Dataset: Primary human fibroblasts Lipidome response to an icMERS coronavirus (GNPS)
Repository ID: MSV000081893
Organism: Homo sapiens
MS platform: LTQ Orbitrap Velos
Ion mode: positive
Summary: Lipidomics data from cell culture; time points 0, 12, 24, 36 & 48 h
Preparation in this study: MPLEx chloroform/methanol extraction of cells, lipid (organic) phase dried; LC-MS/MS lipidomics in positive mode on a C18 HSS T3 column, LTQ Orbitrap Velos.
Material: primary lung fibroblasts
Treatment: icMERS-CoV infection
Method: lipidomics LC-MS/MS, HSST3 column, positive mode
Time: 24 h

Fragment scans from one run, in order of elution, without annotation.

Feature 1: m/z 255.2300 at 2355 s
237.1518 (100), 219.1301 (25), 195.1573 (20), 209.1310 (13), 167.1404 (5), 125.1077 (5), 197.1676 (4), 237.9574 (4), 213.1763 (3), 199.1980 (3), 227.1783 (3), 181.1856 (3), 185.0850 (3), 135.1208 (3), 177.1271 (2), 223.0712 (2), 191.1680 (2), 179.1955 (2)

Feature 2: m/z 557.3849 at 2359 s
539.3459 (100), 501.4231 (67), 540.3702 (37), 497.4763 (18), 548.9945 (13), 469.4565 (9), 515.1987 (8), 371.3468 (7), 473.4225 (6), 431.4481 (6), 427.3122 (6), 369.3271 (6), 351.3606 (5), 443.4423 (5), 483.3477 (5), 541.5114 (5), 311.2293 (5), 500.4559 (4)

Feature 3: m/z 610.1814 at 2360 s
355.0702 (100), 285.0098 (29), 221.0843 (25), 299.0620 (24), 239.0949 (17), 149.0450 (17), 281.0513 (13), 415.0369 (11), 400.9850 (11), 418.9958 (8), 167.0555 (5), 344.9766 (5), 266.9988 (4), 225.0432 (3), 489.0573 (2)

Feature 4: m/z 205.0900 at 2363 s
135.0799 (100), 187.2151 (89), 163.1450 (42), 109.0994 (34), 146.8699 (34), 163.9336 (26), 145.1476 (19), 164.8022 (17), 97.0096 (9), 117.1267 (9), 71.0290 (8), 151.9738 (6), 161.1303 (6), 194.8678 (6)

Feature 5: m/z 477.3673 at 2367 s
459.3953 (100), 460.3423 (29), 417.4132 (13), 441.4860 (13), 421.4616 (11), 419.4447 (10), 209.2374 (8), 403.3794 (7), 445.4615 (6), 393.2400 (6), 420.4958 (5), 431.5224 (5), 442.3860 (5), 375.4628 (5), 391.4799 (4), 435.4052 (4), 357.3557 (4), 361.3940 (4)

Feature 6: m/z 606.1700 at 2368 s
588.5255 (100), 587.6138 (57), 265.2614 (44), 545.5944 (42), 549.4514 (23), 547.5221 (21), 546.6282 (19), 561.4258 (17), 573.2250 (16), 531.5708 (16), 461.1740 (15), 589.4949 (15), 548.4131 (14), 550.4126 (12), 570.5379 (12), 475.7262 (11), 521.5129 (11), 543.5625 (10)

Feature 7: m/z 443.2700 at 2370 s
387.2943 (100), 425.3482 (9), 358.3340 (5), 426.5221 (5), 388.2078 (4), 331.2635 (3), 383.2558 (2), 317.2883 (2)

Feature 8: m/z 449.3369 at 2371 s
431.4359 (100), 413.4882 (17), 165.0597 (15), 432.3681 (14), 393.3671 (13), 389.2968 (9), 391.3279 (9), 419.4789 (8), 183.1353 (7), 361.4073 (7), 433.2473 (5), 335.2967 (4), 405.3900 (4), 337.3629 (4), 347.2569 (4), 249.2372 (4), 193.2405 (4), 417.4442 (4)

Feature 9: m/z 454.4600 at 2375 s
437.3396 (100), 436.4574 (61), 394.4017 (18), 395.2466 (17), 418.3849 (7), 396.3697 (7), 369.0561 (6), 324.2995 (6), 422.5120 (6), 419.3410 (5), 267.2226 (5), 341.2934 (4), 413.3092 (4), 408.2919 (4), 323.3070 (4), 352.3597 (4), 211.2564 (4), 399.3351 (3)

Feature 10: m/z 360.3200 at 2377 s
343.3108 (100), 325.2452 (28), 316.3275 (19), 315.3016 (18), 305.2823 (18), 234.9853 (17), 276.1266 (17), 213.0731 (14), 255.1963 (11), 301.0899 (11), 109.0179 (10), 300.3640 (10), 197.1725 (9), 220.2733 (9), 181.0119 (8), 193.8214 (8), 111.0727 (8), 155.0189 (7)

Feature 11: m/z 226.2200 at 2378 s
167.1456 (100), 166.0830 (74), 208.2591 (40), 150.1031 (26), 140.9357 (26), 209.1872 (21), 167.9348 (12), 190.2133 (6), 180.2073 (5), 155.0714 (4), 170.0146 (3), 198.1809 (3), 124.0629 (3), 126.1575 (3), 197.2076 (3), 172.2096 (2)

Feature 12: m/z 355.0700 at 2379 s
267.0222 (100), 285.3154 (92), 326.3588 (33), 337.3166 (32), 321.2752 (13), 327.3663 (10), 336.3258 (9), 322.3851 (7), 339.1575 (7), 295.2259 (6), 309.3503 (6), 319.2226 (5), 296.3406 (5), 338.4123 (4), 265.2705 (4), 297.1859 (4), 255.2244 (4), 209.1636 (3)

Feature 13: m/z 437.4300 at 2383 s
419.4006 (100), 381.2961 (69), 151.0851 (64), 401.4232 (56), 193.1371 (56), 123.0882 (44), 165.0996 (38), 109.0799 (36), 125.0454 (35), 137.1472 (33), 179.1199 (26), 97.0668 (25), 191.1432 (24), 139.0852 (23), 235.2428 (21), 153.1517 (20), 393.4132 (19), 111.0363 (18)

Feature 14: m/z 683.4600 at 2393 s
429.2017 (100), 666.4225 (37), 665.4800 (34), 624.6980 (21), 552.7744 (20), 355.0555 (19), 341.0526 (17), 623.5172 (15), 647.6194 (8), 607.6215 (7), 351.2584 (7), 553.4417 (6), 609.4672 (5), 221.1551 (5), 503.7223 (5), 625.5917 (4), 563.5415 (4), 551.4862 (4)

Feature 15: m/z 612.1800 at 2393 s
357.0675 (100), 355.0700 (62), 356.0705 (37), 221.0843 (20), 149.0449 (15), 299.0616 (14), 239.0948 (14), 301.0591 (12), 417.0347 (12), 285.0096 (10), 223.0809 (9), 402.9832 (8), 287.0063 (8), 281.0514 (7), 491.0537 (6), 222.0847 (6), 420.9931 (6), 241.0914 (5)

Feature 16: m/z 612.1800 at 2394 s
357.0619 (100), 355.0735 (51), 356.0871 (34), 595.4457 (14), 594.5117 (8), 579.0125 (8), 373.1681 (6), 221.0715 (5), 283.0203 (4), 281.1124 (4), 552.5826 (3), 223.0813 (3), 372.1097 (3), 551.4916 (2), 593.4830 (2), 371.1126 (2), 282.0885 (2), 527.2930 (2)

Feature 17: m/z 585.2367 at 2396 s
568.1572 (100), 211.1658 (15), 340.0311 (12), 566.8657 (8), 552.6176 (5), 371.2045 (3), 525.4801 (3), 529.4931 (2)

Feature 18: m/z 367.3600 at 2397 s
349.2964 (100), 331.3890 (13), 283.2100 (11), 255.2660 (10), 241.2586 (9), 311.3285 (9), 297.1897 (9), 325.3271 (7), 227.2173 (7), 350.2650 (6), 307.2890 (6), 269.2495 (6), 309.1900 (6), 321.3976 (5), 265.2975 (5), 181.1132 (5), 279.3299 (4), 205.1513 (4)

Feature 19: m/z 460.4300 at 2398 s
130.9816 (100), 443.2734 (39), 442.3478 (37), 113.0586 (26), 404.3639 (13), 400.2928 (12), 377.3757 (11), 425.3187 (8), 339.3730 (8), 343.3825 (8), 402.3006 (8), 383.3344 (8), 415.2989 (7), 375.1615 (7), 163.1473 (6), 403.2411 (5), 177.1413 (5), 338.3172 (4)

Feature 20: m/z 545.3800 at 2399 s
527.5627 (100), 489.4396 (50), 471.4528 (31), 485.3923 (24), 500.3836 (23), 528.4543 (20), 487.4039 (20), 526.6799 (20), 457.3542 (16), 509.5222 (13), 501.3893 (10), 371.2846 (8), 469.4224 (7), 413.8724 (6), 510.4881 (6), 356.3889 (6), 460.1633 (6), 517.4478 (6)

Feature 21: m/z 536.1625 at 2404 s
299.0623 (100), 281.0516 (56), 149.0452 (48), 415.0372 (44), 344.9769 (21), 359.0291 (17), 167.0557 (16), 221.0846 (11), 223.0638 (10), 341.0185 (7), 239.0953 (7), 326.9664 (4), 225.0434 (3), 503.1072 (3), 355.0701 (2)

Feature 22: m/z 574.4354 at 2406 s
556.6456 (100), 557.4995 (66), 487.4636 (46), 555.6818 (33), 538.6672 (19), 511.2223 (17), 514.5928 (16), 337.3916 (16), 539.6179 (14), 537.7815 (14), 308.2247 (14), 263.2040 (11), 531.5115 (11), 462.4069 (10), 473.2965 (10), 489.4467 (10), 528.5580 (10), 292.0382 (9)

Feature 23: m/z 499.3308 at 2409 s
443.2709 (100), 387.2083 (69), 499.3334 (12), 331.1459 (7)

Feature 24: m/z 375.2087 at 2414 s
319.1631 (100), 357.3573 (11), 359.0996 (6), 320.1839 (3), 263.1226 (3), 149.0948 (3)

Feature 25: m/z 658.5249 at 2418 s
546.4771 (100), 475.4421 (47), 630.6216 (10), 641.5165 (7), 640.5638 (6), 459.3111 (3), 363.2295 (3), 547.3856 (3), 138.1242 (3), 504.5211 (2)

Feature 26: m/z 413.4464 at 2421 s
395.2901 (100), 301.2763 (46), 269.2106 (28), 396.3683 (24), 357.3264 (16), 255.1890 (16), 325.2813 (15), 339.3163 (13), 273.2993 (12), 287.3025 (12), 283.2060 (11), 367.3924 (11), 245.2324 (10), 129.1078 (10), 354.2916 (9), 377.3269 (9), 315.3213 (8), 355.3009 (7)

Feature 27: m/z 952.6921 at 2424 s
255.1852 (100), 227.1588 (63), 935.7668 (21), 934.8573 (5), 515.5022 (5), 487.3991 (4), 255.9681 (3), 531.5002 (2), 559.4592 (2)

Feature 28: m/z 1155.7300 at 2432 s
1054.6381 (100), 895.1541 (77), 787.5552 (77), 1138.0284 (65), 1120.2207 (55), 932.4861 (53), 1139.9331 (52), 695.7906 (41), 681.0960 (39), 702.6231 (35), 829.6949 (35), 917.0763 (35), 811.7339 (34), 1068.8359 (32), 1083.7352 (31), 1123.8311 (30), 1138.7953 (28), 1095.4193 (26)

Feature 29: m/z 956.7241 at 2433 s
255.2321 (100), 227.2009 (98)

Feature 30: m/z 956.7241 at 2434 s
255.2177 (100), 227.1505 (60), 939.7262 (15), 299.2625 (5), 271.1079 (5), 359.3164 (4), 387.3400 (4), 228.0246 (4), 256.1948 (3), 938.4502 (3)

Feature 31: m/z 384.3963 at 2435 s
323.3934 (100), 366.4437 (31), 324.2609 (11), 339.3268 (8), 342.2350 (2), 299.2880 (2), 351.1950 (2)

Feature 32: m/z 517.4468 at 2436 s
405.3808 (100), 363.3905 (16), 502.4731 (14), 445.4591 (5), 406.0109 (4), 499.4072 (4)

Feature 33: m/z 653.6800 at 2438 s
327.4074 (100), 326.3461 (61), 328.3727 (55), 635.4975 (11), 255.2407 (11), 636.5413 (7), 621.6432 (5), 595.4732 (5), 283.3289 (5), 593.4964 (3), 617.6836 (3), 597.3796 (3), 227.2053 (2), 577.4610 (2)

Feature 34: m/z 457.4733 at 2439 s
439.3383 (100), 401.3159 (51), 440.3705 (29), 373.1855 (15), 402.3079 (15), 397.2809 (15), 399.3486 (13), 383.3005 (11), 414.4095 (8), 411.4197 (8), 240.2140 (7), 335.1620 (6), 273.2692 (6), 395.2357 (6), 398.2281 (6), 247.0444 (6), 271.3315 (6), 379.2423 (6)

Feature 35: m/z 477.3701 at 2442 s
459.4788 (100), 460.4068 (34), 419.4365 (12), 441.5275 (11), 417.3964 (10), 421.3813 (9), 271.2014 (6), 403.4798 (6), 458.3956 (6), 447.3365 (5), 469.2956 (5), 193.2407 (5), 137.1052 (5), 445.4778 (5), 385.3766 (5), 433.4369 (5), 407.4816 (4), 415.4100 (4)

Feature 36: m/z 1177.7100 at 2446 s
886.6135 (100), 885.6110 (42), 884.6085 (16), 1133.7201 (10), 1177.7102 (8), 1159.7041 (3), 724.5616 (3)

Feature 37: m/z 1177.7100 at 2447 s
886.7150 (100), 885.7231 (41), 884.7317 (13), 1159.9283 (6), 1133.9248 (2)

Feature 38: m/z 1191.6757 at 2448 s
261.0280 (100), 884.6068 (42), 279.0387 (35), 380.2473 (15), 170.9965 (14), 900.5814 (13), 542.2983 (7), 201.0068 (7), 1147.6990 (6), 158.9963 (5), 219.0172 (4), 98.9754 (3), 185.0115 (3), 321.0482 (3), 392.2486 (3), 213.0067 (2), 338.2391 (2), 434.2596 (2)

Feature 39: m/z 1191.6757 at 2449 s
900.7231 (100), 884.7545 (37), 542.3766 (18), 1173.7839 (13), 780.6104 (7), 882.7162 (4), 662.5590 (3)

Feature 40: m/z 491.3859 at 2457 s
473.4099 (100), 433.4366 (20), 474.3884 (18), 435.2926 (18), 431.3979 (15), 455.5287 (8), 445.5210 (8), 403.3046 (7), 459.3938 (5), 449.4618 (5), 434.4628 (4), 417.4168 (4), 341.0171 (3), 419.4373 (3), 165.1633 (3), 379.3718 (3), 462.8049 (3), 251.3101 (3)

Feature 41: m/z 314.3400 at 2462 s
296.3565 (100), 297.3241 (13)

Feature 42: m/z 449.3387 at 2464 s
431.4426 (100), 393.3643 (17), 413.4893 (12), 389.4217 (10), 433.1392 (8), 432.3253 (8), 347.3664 (7), 123.1434 (7), 365.3440 (6), 165.1755 (5), 377.3876 (5), 403.4849 (5), 263.2863 (5), 323.3517 (5), 419.4093 (4), 245.2735 (4), 281.3192 (4), 291.2364 (4)

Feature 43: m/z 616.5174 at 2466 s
598.6406 (100), 607.6653 (58), 558.6500 (50), 599.6046 (47), 557.8444 (38), 476.4814 (28), 559.6740 (26), 359.1029 (23), 475.5405 (21), 542.6907 (19), 560.5909 (17), 141.1812 (16), 503.5611 (16), 556.7685 (16), 531.4283 (15), 581.5013 (14), 600.7505 (13), 570.7698 (13)

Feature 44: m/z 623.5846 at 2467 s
286.2428 (100), 337.2882 (86), 339.3106 (39), 547.6181 (38), 605.5424 (11), 567.4415 (11), 606.4855 (9), 563.4677 (7), 565.4972 (6), 535.3774 (5), 269.2409 (5), 338.2521 (4), 396.4401 (4), 587.4959 (3), 615.5549 (3), 228.2083 (3), 201.0852 (3), 614.8129 (3)

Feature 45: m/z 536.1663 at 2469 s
299.0622 (100), 281.0515 (56), 149.0451 (49), 415.0371 (45), 344.9767 (22), 359.0290 (16), 167.0556 (15), 221.0845 (10), 223.0637 (10), 341.0183 (8), 239.0949 (7), 326.9657 (4), 225.0431 (4), 503.1079 (3), 147.0660 (3), 355.0704 (2)

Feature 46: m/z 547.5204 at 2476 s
210.1467 (100), 530.5510 (85), 227.1893 (33), 529.5291 (17), 547.5195 (13), 210.8794 (5), 512.5900 (5), 531.6124 (5), 341.3000 (3), 513.5468 (3), 487.3764 (2), 209.2086 (2)

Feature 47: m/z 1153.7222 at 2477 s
1135.8558 (100), 891.3785 (37), 849.6952 (29), 1079.7241 (28), 1013.2700 (28), 793.6333 (27), 572.5716 (24), 870.7610 (23), 1123.8654 (20), 527.3894 (18), 974.0045 (16), 943.7146 (14), 1148.9955 (13), 903.8486 (13), 589.7983 (12), 1095.1379 (12), 377.1941 (11), 985.2950 (10)

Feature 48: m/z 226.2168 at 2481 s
167.0963 (100), 166.1879 (61), 208.1514 (33), 150.0829 (27), 141.1343 (22), 209.2263 (20), 184.1985 (8), 155.1320 (6), 122.0311 (5), 180.1684 (5), 190.1570 (5), 136.1789 (5), 123.1626 (4), 138.0595 (4), 193.2045 (4), 169.0143 (4), 198.1551 (3), 142.1100 (3)

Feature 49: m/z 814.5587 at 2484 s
629.5881 (100), 796.6007 (46), 755.5990 (20), 780.6771 (16), 778.7599 (12), 184.0610 (11), 727.5635 (8), 797.6184 (7), 607.6852 (6), 208.0063 (4), 756.5294 (4), 627.7690 (4), 729.5609 (4), 806.0131 (4), 698.4901 (4), 684.5359 (4), 754.6390 (3), 779.8649 (3)

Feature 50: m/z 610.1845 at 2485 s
355.0706 (100), 285.0100 (27), 221.0845 (24), 299.0622 (21), 239.0952 (16), 149.0451 (15), 281.0516 (11), 400.9853 (10), 415.0368 (10), 418.9962 (7), 167.0557 (5), 344.9769 (5), 266.9990 (3), 225.0435 (3), 489.0567 (2)

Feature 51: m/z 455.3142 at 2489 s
437.4868 (100), 438.4655 (50), 395.2449 (35), 413.4389 (31), 399.3872 (31), 329.2224 (22), 409.2488 (21), 397.2713 (21), 245.1654 (19), 315.2299 (19), 217.1743 (19), 381.3829 (15), 385.4221 (14), 267.2147 (14), 239.2319 (13), 419.4005 (12), 398.3426 (12), 422.6553 (11)

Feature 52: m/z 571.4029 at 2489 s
370.3587 (100), 369.3555 (78), 123.1171 (35), 368.3532 (33), 133.0863 (16), 124.1206 (13), 312.2988 (10), 311.2931 (8), 313.3009 (7), 455.3071 (7), 95.0850 (7), 371.3609 (6), 515.3235 (6), 439.0226 (6), 486.3914 (6), 228.2039 (5), 149.0208 (5), 330.3292 (5)

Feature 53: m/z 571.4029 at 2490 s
553.4725 (100), 370.3811 (71), 563.0414 (49), 371.3611 (43), 554.4700 (43), 368.4465 (27), 515.4727 (21), 552.5938 (21), 513.4955 (17), 511.3538 (16), 372.3352 (12), 441.3011 (12), 527.4574 (12), 535.5211 (11), 379.3040 (8), 496.3066 (8), 440.3424 (7), 452.4681 (7)

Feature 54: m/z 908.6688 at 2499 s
255.2435 (100), 227.1974 (68), 891.7909 (20), 890.8905 (5), 487.3474 (5), 256.0081 (4), 515.5465 (4), 559.5220 (4), 648.6700 (3), 531.4746 (2), 908.6694 (2)

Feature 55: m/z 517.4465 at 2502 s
405.3655 (100), 363.3677 (16), 502.5200 (14), 499.4446 (4), 445.4846 (4), 405.9712 (4)

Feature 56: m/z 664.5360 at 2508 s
227.1899 (100), 608.5773 (11), 227.8374 (10), 647.5677 (9), 646.6761 (5), 255.2652 (5), 199.1875 (3), 629.7337 (3), 184.0795 (3)

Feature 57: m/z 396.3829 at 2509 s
378.4413 (100), 284.3422 (21), 379.3884 (19), 338.4036 (15), 129.0846 (9), 111.0987 (5), 322.3757 (3), 337.3247 (3)

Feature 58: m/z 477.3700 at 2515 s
459.4149 (100), 460.3318 (44), 419.4208 (16), 417.3661 (14), 421.3532 (14), 441.4802 (13), 433.4715 (7), 431.5128 (7), 403.4037 (7), 445.4684 (6), 418.4429 (6), 151.1300 (6), 165.0803 (5), 377.4038 (5), 309.2459 (5), 267.2924 (5), 391.9424 (5), 365.3871 (4)

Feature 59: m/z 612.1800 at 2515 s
285.0098 (100), 357.0677 (87), 287.0069 (76), 149.0450 (71), 221.0844 (63), 355.0706 (52), 299.0622 (48), 286.0100 (44), 239.0948 (42), 301.0595 (39), 356.0706 (36), 402.9827 (33), 420.9932 (26), 167.0557 (25), 223.0807 (23), 281.0513 (23), 300.0624 (21), 346.9748 (20)

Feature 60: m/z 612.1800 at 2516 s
357.1031 (100), 355.1085 (54), 356.0924 (34), 579.1537 (12), 595.3885 (10), 594.5748 (7), 373.1387 (6), 221.0689 (6), 281.2032 (5), 593.7645 (4), 371.1859 (4), 283.1369 (3), 266.9710 (3), 223.0748 (3), 325.3056 (3)
